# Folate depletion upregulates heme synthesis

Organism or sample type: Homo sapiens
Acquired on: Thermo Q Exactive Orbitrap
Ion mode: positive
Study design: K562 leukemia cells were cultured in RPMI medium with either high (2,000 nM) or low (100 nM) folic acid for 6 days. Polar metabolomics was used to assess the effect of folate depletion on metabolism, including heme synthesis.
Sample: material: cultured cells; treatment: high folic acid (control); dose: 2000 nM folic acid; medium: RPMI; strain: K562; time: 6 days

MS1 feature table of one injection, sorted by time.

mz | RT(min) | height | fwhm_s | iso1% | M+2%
380.119 | 3.98 | 1.7e5 | 17 | - | -
228.087 | 3.98 | 1.7e5 | 17 | - | -
663.454 | 3.98 | 1.6e5 | 9 | - | -
348.093 | 3.98 | 1.4e5 | 9 | - | -
160.061 | 3.98 | 1.3e5 | 11 | - | -
88.076 | 3.98 | 1.3e5 | 13 | - | -
834.601 | 3.98 | 1.2e5 | 9 | - | -
289.067 | 4.01 | 1.4e6 | 15 | 10 | 20
213.087 | 4.01 | 1.3e6 | 24 | - | -
343.064 | 4.01 | 7.7e5 | 43 | - | -
207.088 | 4.01 | 5.9e5 | 15 | - | -
143.062 | 4.01 | 5.1e5 | 13 | - | -
395.130 | 4.01 | 3.8e5 | 26 | - | -
284.040 | 4.01 | 2.9e5 | 22 | - | -
273.108 | 4.01 | 2.8e5 | 67 | - | -
209.056 | 4.01 | 2.7e5 | 43 | - | -
329.098 | 4.01 | 2.6e5 | 32 | - | -
286.092 | 4.01 | 2.5e5 | 71 | - | -
320.098 | 4.01 | 2.4e5 | 45 | - | -
202.035 | 4.01 | 2.3e5 | 35 | - | -
229.097 | 4.01 | 2.3e5 | 17 | - | -
119.086 | 4.01 | 2.1e5 | 50 | - | -
154.050 | 4.01 | 2.1e5 | 32 | - | -
343.114 | 4.01 | 2.1e5 | 50 | - | -
210.088 | 4.01 | 1.7e5 | 22 | - | -
214.083 | 4.01 | 1.6e5 | 9 | - | -
360.093 | 4.01 | 1.5e5 | 28 | - | -
116.034 | 4.01 | 1.5e5 | 19 | - | -
318.119 | 4.01 | 1.5e5 | 9 | - | -
390.104 | 4.01 | 1.4e5 | 11 | - | -
161.096 | 4.01 | 1.3e5 | 37 | - | -
252.108 | 4.05 | 1.7e6 | 19 | 9 | -
227.103 | 4.05 | 1.6e6 | 24 | - | -
184.024 | 4.05 | 8.1e5 | 28 | - | -
162.040 | 4.05 | 6.8e5 | 24 | - | -
332.061 | 4.05 | 6.6e5 | 35 | - | -
366.140 | 4.05 | 6.0e5 | 35 | - | -
206.103 | 4.05 | 5.2e5 | 41 | - | -
233.113 | 4.05 | 5.0e5 | 39 | - | -
422.093 | 4.05 | 4.5e5 | 26 | - | -
233.066 | 4.05 | 3.7e5 | 35 | - | -
274.104 | 4.05 | 3.3e5 | 17 | - | -
212.103 | 4.05 | 3.1e5 | 22 | - | -
294.072 | 4.05 | 2.2e5 | 35 | - | -
179.093 | 4.05 | 2.1e5 | 13 | - | -
114.055 | 4.05 | 2.0e5 | 19 | - | -
266.077 | 4.05 | 1.8e5 | 19 | - | -
156.077 | 4.05 | 1.8e5 | 15 | - | -
259.056 | 4.05 | 1.5e5 | 19 | - | -
138.067 | 4.05 | 1.4e5 | 15 | - | -
338.342 | 4.05 | 1.3e5 | 11 | - | -
252.997 | 4.05 | 1.0e5 | 11 | - | -
295.140 | 4.09 | 6.6e5 | 19 | - | -
292.103 | 4.09 | 6.6e5 | 30 | - | -
139.087 | 4.09 | 4.6e5 | 22 | - | -
234.061 | 4.09 | 3.6e5 | 39 | - | -
185.101 | 4.09 | 3.0e5 | 15 | - | -
304.103 | 4.09 | 2.9e5 | 30 | - | -
370.125 | 4.09 | 2.7e5 | 26 | - | -
280.114 | 4.09 | 2.6e5 | 13 | - | -
95.024 | 4.12 | 8.3e5 | 13 | - | -
298.150 | 4.12 | 3.2e5 | 17 | - | -
139.123 | 4.12 | 2.8e5 | 17 | - | -
113.035 | 4.12 | 2.0e5 | 11 | - | -
235.081 | 4.12 | 1.6e5 | 17 | - | -
344.098 | 4.12 | 1.0e5 | 9 | - | -
81.045 | 4.16 | 1.5e6 | 13 | - | -
105.063 | 4.16 | 1.4e6 | 13 | - | -
314.092 | 4.16 | 1.0e6 | 17 | 12 | -
87.052 | 4.16 | 9.0e5 | 13 | - | -
321.129 | 4.16 | 4.4e5 | 37 | - | -
138.055 | 4.16 | 3.3e5 | 32 | - | -
128.034 | 4.16 | 3.1e5 | 39 | - | -
199.061 | 4.16 | 1.8e5 | 30 | - | -
157.091 | 4.16 | 1.5e5 | 11 | - | -
180.081 | 4.16 | 1.5e5 | 17 | - | -
172.097 | 4.16 | 1.5e5 | 17 | - | -
348.129 | 4.16 | 1.2e5 | 13 | - | -
414.178 | 4.19 | 1.3e6 | 11 | 18 | -
330.102 | 4.19 | 7.3e5 | 13 | - | -
302.071 | 4.19 | 6.2e5 | 15 | - | -
255.050 | 4.19 | 3.9e5 | 37 | - | -
413.182 | 4.19 | 3.7e5 | 11 | - | -
480.136 | 4.19 | 3.6e5 | 32 | - | -
386.146 | 4.19 | 3.4e5 | 9 | - | -
200.103 | 4.19 | 2.8e5 | 24 | - | -
275.074 | 4.19 | 2.8e5 | 19 | - | -
391.102 | 4.19 | 2.1e5 | 9 | - | -
329.107 | 4.19 | 1.9e5 | 9 | - | -
181.037 | 4.19 | 1.9e5 | 26 | - | -
259.045 | 4.19 | 1.9e5 | 22 | - | -
198.098 | 4.19 | 1.8e5 | 13 | - | -
247.045 | 4.19 | 1.7e5 | 24 | - | -
121.076 | 4.19 | 1.7e5 | 19 | - | -
413.084 | 4.19 | 1.6e5 | 9 | - | -
196.108 | 4.19 | 1.5e5 | 15 | - | -
206.066 | 4.19 | 1.3e5 | 32 | - | -
200.238 | 4.19 | 1.3e5 | 15 | - | -
394.099 | 4.19 | 1.2e5 | 9 | - | -
182.045 | 4.23 | 1.7e6 | 35 | 9 | -
242.066 | 4.23 | 1.1e6 | 32 | 13 | -
181.071 | 4.23 | 8.7e5 | 13 | - | -
178.071 | 4.23 | 6.4e5 | 32 | - | -
139.050 | 4.23 | 6.3e5 | 32 | - | -
149.045 | 4.23 | 6.1e5 | 13 | - | -
164.034 | 4.23 | 5.4e5 | 37 | - | -
307.026 | 4.23 | 4.2e5 | 13 | - | -
323.145 | 4.23 | 3.1e5 | 19 | - | -
134.118 | 4.23 | 2.2e5 | 13 | - | -
228.098 | 4.23 | 2.1e5 | 54 | - | -
368.135 | 4.23 | 1.6e5 | 13 | - | -
236.077 | 4.23 | 1.5e5 | 28 | - | -
103.039 | 4.23 | 1.5e5 | 9 | - | -
127.039 | 4.23 | 1.5e5 | 11 | - | -
117.066 | 4.23 | 1.3e5 | 9 | - | -
403.152 | 4.23 | 1.3e5 | 9 | - | -
228.233 | 4.23 | 1.2e5 | 11 | - | -
300.069 | 4.27 | 8.5e5 | 22 | 28 | -
143.076 | 4.27 | 4.4e5 | 9 | - | -
251.088 | 4.27 | 2.6e5 | 17 | - | -
218.103 | 4.27 | 2.3e5 | 32 | - | -
331.131 | 4.27 | 1.9e5 | 9 | - | -
278.025 | 4.27 | 1.7e5 | 19 | - | -
338.342 | 4.27 | 1.2e5 | 9 | - | -
160.061 | 4.27 | 1.2e5 | 15 | - | -
296.036 | 4.27 | 1.2e5 | 13 | - | -
127.050 | 4.30 | 1.7e6 | 15 | - | -
162.076 | 4.30 | 1.3e6 | 39 | - | -
398.166 | 4.30 | 4.5e5 | 19 | - | -
158.081 | 4.30 | 1.6e5 | 13 | - | -
143.127 | 4.30 | 1.6e5 | 11 | - | -
240.143 | 4.30 | 1.5e5 | 19 | - | -
140.046 | 4.34 | 1.3e6 | 15 | - | -
197.092 | 4.34 | 8.9e5 | 19 | - | -
107.061 | 4.34 | 7.4e5 | 13 | - | -
144.079 | 4.34 | 4.7e5 | 17 | - | -
375.090 | 4.34 | 3.1e5 | 15 | - | -
214.035 | 4.34 | 2.8e5 | 56 | - | -
214.119 | 4.37 | 6.5e5 | 41 | - | -
370.135 | 4.37 | 4.1e5 | 19 | - | -
229.034 | 4.37 | 3.5e5 | 9 | - | -
249.185 | 4.37 | 1.7e5 | 9 | - | -
324.119 | 4.37 | 1.5e5 | 30 | - | -
115.123 | 4.37 | 1.2e5 | 9 | - | -
141.114 | 4.41 | 9.7e5 | 17 | - | -
191.049 | 4.41 | 8.0e5 | 22 | - | -
222.061 | 4.41 | 3.5e5 | 17 | - | -
452.104 | 4.41 | 3.2e5 | 22 | - | -
783.572 | 4.41 | 1.7e5 | 11 | - | -
420.320 | 4.41 | 1.4e5 | 28 | - | -
268.103 | 4.41 | 1.3e5 | 11 | - | -
361.075 | 4.41 | 1.2e5 | 13 | - | -
169.061 | 4.45 | 1.4e6 | 19 | - | -
121.040 | 4.45 | 5.2e5 | 19 | - | -
88.022 | 4.45 | 5.2e5 | 11 | - | -
173.056 | 4.45 | 2.7e5 | 19 | - | -
327.082 | 4.45 | 2.2e5 | 19 | - | -
320.030 | 4.45 | 2.2e5 | 15 | - | -
149.035 | 4.45 | 2.1e5 | 13 | - | -
321.056 | 4.45 | 2.0e5 | 22 | - | -
331.077 | 4.45 | 1.7e5 | 32 | - | -
313.067 | 4.45 | 1.6e5 | 32 | - | -
223.071 | 4.45 | 1.4e5 | 11 | - | -
253.082 | 4.48 | 1.5e6 | 13 | - | -
201.040 | 4.48 | 1.3e6 | 15 | - | -
185.056 | 4.48 | 1.0e6 | 34 | - | -
273.072 | 4.48 | 9.9e5 | 13 | - | -
172.024 | 4.48 | 8.1e5 | 11 | - | -
226.032 | 4.48 | 7.7e5 | 13 | - | -
218.066 | 4.48 | 7.3e5 | 19 | - | -
221.077 | 4.48 | 7.1e5 | 11 | - | -
123.055 | 4.48 | 6.3e5 | 24 | - | -
240.072 | 4.48 | 5.8e5 | 15 | - | -
181.061 | 4.48 | 5.6e5 | 34 | - | -
275.124 | 4.48 | 5.6e5 | 13 | - | -
90.055 | 4.48 | 4.9e5 | 15 | - | -
102.055 | 4.48 | 4.9e5 | 19 | - | -
221.116 | 4.48 | 4.6e5 | 11 | - | -
511.166 | 4.48 | 4.2e5 | 11 | - | -
258.074 | 4.48 | 4.0e5 | 15 | - | -
98.024 | 4.48 | 3.1e5 | 13 | - | -
406.099 | 4.48 | 3.0e5 | 15 | - | -
362.126 | 4.48 | 2.9e5 | 9 | - | -
205.035 | 4.48 | 2.6e5 | 9 | - | -
424.109 | 4.48 | 2.1e5 | 13 | - | -
109.040 | 4.48 | 2.1e5 | 13 | - | -
446.091 | 4.48 | 2.0e5 | 9 | - | -
341.098 | 4.48 | 1.9e5 | 28 | - | -
242.113 | 4.48 | 1.7e5 | 22 | - | -
319.114 | 4.48 | 1.5e5 | 15 | - | -
174.113 | 4.48 | 1.5e5 | 9 | - | -
260.161 | 4.48 | 1.4e5 | 17 | - | -
250.056 | 4.48 | 1.3e5 | 9 | - | -
293.135 | 4.48 | 1.3e5 | 11 | - | -
286.104 | 4.48 | 1.2e5 | 13 | - | -
296.088 | 4.52 | 1.6e6 | 13 | 15 | -
375.119 | 4.52 | 1.2e6 | 15 | 20 | -
218.139 | 4.52 | 1.2e6 | 19 | 11 | -
290.153 | 4.52 | 1.0e6 | 13 | - | -
220.028 | 4.52 | 6.1e5 | 45 | - | -
